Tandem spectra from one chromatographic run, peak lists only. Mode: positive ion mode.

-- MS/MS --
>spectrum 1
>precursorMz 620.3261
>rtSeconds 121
| mz | Int. |
| :-: | :-: |
| 269.933 | 6 |
| 287.948 | 5 |
| 289.942 | 7 |
| 290.926 | 4 |
| 291.937 | 3 |
| 309.950 | 4 |
| 329.959 | 3 |
| 331.952 | 11 |
| 351.958 | 9 |
| 353.955 | 3 |
| 391.970 | 4 |
| 393.970 | 24 |
| 413.975 | 14 |
| 415.973 | 14 |
| 455.984 | 14 |
| 457.985 | 7 |
| 475.993 | 22 |
| 477.989 | 35 |
| 540.006 | 100 |
| 541.007 | 11 |
| 558.017 | 27 |
| 559.024 | 4 |

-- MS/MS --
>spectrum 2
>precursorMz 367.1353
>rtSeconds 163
| mz | Int. |
| :-: | :-: |
| 110.067 | 5 |
| 144.080 | 6 |
| 149.056 | 4 |
| 159.090 | 5 |
| 159.110 | 5 |
| 187.004 | 41 |
| 205.015 | 100 |
| 223.025 | 50 |
| 241.036 | 12 |
| 279.135 | 5 |

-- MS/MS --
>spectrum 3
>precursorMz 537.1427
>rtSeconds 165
| mz | Int. |
| :-: | :-: |
| 187.005 | 12 |
| 205.015 | 100 |
| 206.018 | 10 |
| 223.026 | 79 |
| 224.029 | 8 |
| 225.030 | 1 |
| 227.018 | 1 |
| 241.037 | 35 |
| 242.040 | 4 |
| 259.046 | 2 |
| 353.070 | 3 |
| 371.079 | 42 |
| 372.081 | 9 |
| 373.084 | 2 |
| 389.090 | 11 |
| 390.092 | 2 |

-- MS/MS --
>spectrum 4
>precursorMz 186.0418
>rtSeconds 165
| mz | Int. |
| :-: | :-: |
| 77.036 | 14 |
| 91.054 | 7 |
| 93.068 | 20 |
| 103.052 | 34 |
| 107.047 | 55 |
| 108.046 | 7 |
| 121.063 | 100 |
| 132.994 | 19 |
| 149.060 | 6 |
| 151.007 | 6 |
| 156.995 | 11 |
| 159.011 | 8 |
| 163.004 | 6 |
| 168.993 | 6 |
| 177.023 | 7 |

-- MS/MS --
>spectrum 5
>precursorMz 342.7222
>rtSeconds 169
| mz | Int. |
| :-: | :-: |
| 69.066 | 1 |
| 83.047 | 2 |
| 84.078 | 2 |
| 86.094 | 15 |
| 100.073 | 3 |
| 101.058 | 11 |
| 112.074 | 9 |
| 126.090 | 1 |
| 168.136 | 21 |
| 169.140 | 2 |
| 186.147 | 100 |
| 187.150 | 7 |

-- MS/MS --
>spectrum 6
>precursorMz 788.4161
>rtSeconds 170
| mz | Int. |
| :-: | :-: |
| 169.131 | 25 |
| 186.086 | 9 |
| 197.127 | 21 |
| 203.052 | 26 |
| 282.146 | 9 |
| 299.167 | 14 |
| 316.186 | 49 |
| 317.190 | 17 |
| 403.217 | 14 |
| 420.186 | 13 |
| 438.196 | 11 |
| 449.194 | 10 |
| 455.222 | 25 |
| 473.234 | 12 |
| 493.181 | 11 |
| 629.257 | 11 |
| 669.357 | 9 |
| 673.246 | 100 |
| 674.252 | 30 |
| 675.259 | 8 |
| 770.406 | 13 |
| 788.416 | 72 |

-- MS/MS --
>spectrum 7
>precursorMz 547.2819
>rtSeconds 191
| mz | Int. |
| :-: | :-: |
| 91.053 | 6 |
| 130.086 | 9 |
| 136.074 | 100 |
| 137.077 | 6 |
| 147.111 | 8 |
| 183.146 | 12 |
| 211.143 | 7 |
| 215.137 | 6 |
| 226.151 | 7 |
| 227.100 | 8 |
| 233.093 | 22 |
| 233.127 | 23 |
| 244.165 | 60 |
| 251.101 | 43 |
| 252.101 | 8 |
| 261.123 | 30 |
| 279.095 | 24 |
| 280.100 | 6 |
| 358.176 | 7 |
| 454.297 | 27 |
| 471.256 | 9 |
| 545.253 | 6 |

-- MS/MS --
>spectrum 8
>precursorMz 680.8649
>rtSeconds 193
| mz | Int. |
| :-: | :-: |
| 86.095 | 30 |
| 87.099 | 5 |
| 131.116 | 33 |
| 136.074 | 7 |
| 169.132 | 5 |
| 197.125 | 7 |
| 208.094 | 9 |
| 214.153 | 22 |
| 217.082 | 10 |
| 225.121 | 22 |
| 229.154 | 19 |
| 242.148 | 100 |
| 243.152 | 13 |
| 308.132 | 7 |
| 330.162 | 6 |
| 355.233 | 6 |
| 391.168 | 5 |
| 442.279 | 21 |
| 560.290 | 6 |
| 571.322 | 15 |
| 615.316 | 7 |
| 680.857 | 5 |

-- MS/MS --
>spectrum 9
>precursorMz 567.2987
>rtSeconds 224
| mz | Int. |
| :-: | :-: |
| 110.069 | 5 |
| 120.078 | 5 |
| 130.083 | 6 |
| 133.083 | 5 |
| 166.082 | 7 |
| 173.077 | 6 |
| 173.126 | 5 |
| 180.100 | 6 |
| 215.139 | 5 |
| 265.119 | 5 |
| 333.123 | 5 |
| 392.195 | 5 |
| 437.236 | 5 |
| 446.195 | 5 |
| 481.272 | 5 |
| 564.288 | 5 |
| 564.358 | 8 |
| 565.289 | 6 |
| 565.378 | 7 |
| 567.298 | 100 |

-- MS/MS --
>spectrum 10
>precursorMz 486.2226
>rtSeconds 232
| mz | Int. |
| :-: | :-: |
| 108.042 | 10 |
| 124.075 | 6 |
| 138.089 | 32 |
| 150.052 | 7 |
| 164.069 | 8 |
| 168.063 | 57 |
| 180.101 | 10 |
| 182.079 | 44 |
| 192.102 | 5 |
| 229.152 | 7 |
| 268.097 | 7 |
| 271.108 | 8 |
| 285.125 | 5 |
| 289.116 | 17 |
| 290.124 | 6 |
| 304.122 | 9 |
| 327.130 | 6 |
| 345.143 | 87 |
| 346.146 | 14 |
| 349.138 | 100 |
| 350.140 | 17 |
| 484.303 | 12 |

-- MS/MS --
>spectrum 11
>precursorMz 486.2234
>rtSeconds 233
| mz | Int. |
| :-: | :-: |
| 108.042 | 15 |
| 110.069 | 17 |
| 120.078 | 11 |
| 124.073 | 10 |
| 138.089 | 44 |
| 156.075 | 18 |
| 168.064 | 81 |
| 169.068 | 9 |
| 180.101 | 9 |
| 182.080 | 32 |
| 183.084 | 8 |
| 211.130 | 9 |
| 286.105 | 12 |
| 289.115 | 20 |
| 304.114 | 13 |
| 331.126 | 8 |
| 345.141 | 100 |
| 346.147 | 24 |
| 347.144 | 10 |
| 349.137 | 60 |
| 350.141 | 15 |
| 484.300 | 52 |

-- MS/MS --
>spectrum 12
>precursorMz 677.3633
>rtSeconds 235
| mz | Int. |
| :-: | :-: |
| 89.058 | 3 |
| 120.082 | 1 |
| 133.084 | 5 |
| 166.084 | 1 |
| 173.125 | 1 |
| 175.093 | 1 |
| 177.103 | 1 |
| 180.099 | 2 |
| 229.153 | 1 |
| 261.125 | 2 |
| 305.159 | 1 |
| 349.182 | 2 |
| 375.106 | 6 |
| 375.198 | 2 |
| 393.205 | 2 |
| 430.193 | 4 |
| 437.232 | 3 |
| 481.258 | 3 |
| 674.359 | 13 |
| 674.857 | 4 |
| 675.362 | 3 |
| 677.364 | 100 |

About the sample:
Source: Homo sapiens
MS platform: maXis
Preparation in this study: Feces extracted in 50% MeOH with sulfamethazine, diluted 10x, C18 reversed-phase UHPLC on a Bruker maXis Impact QTOF.
Run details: method: C18 RP-UHPLC, Bruker maXis Impact; extract: 50% methanol; material: feces; treatment: no buffer; clinical group: HIV infection with opioid and methamphetamine addiction
Data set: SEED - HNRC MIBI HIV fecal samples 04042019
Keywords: CMI, SEED, HIV, fecal, Human
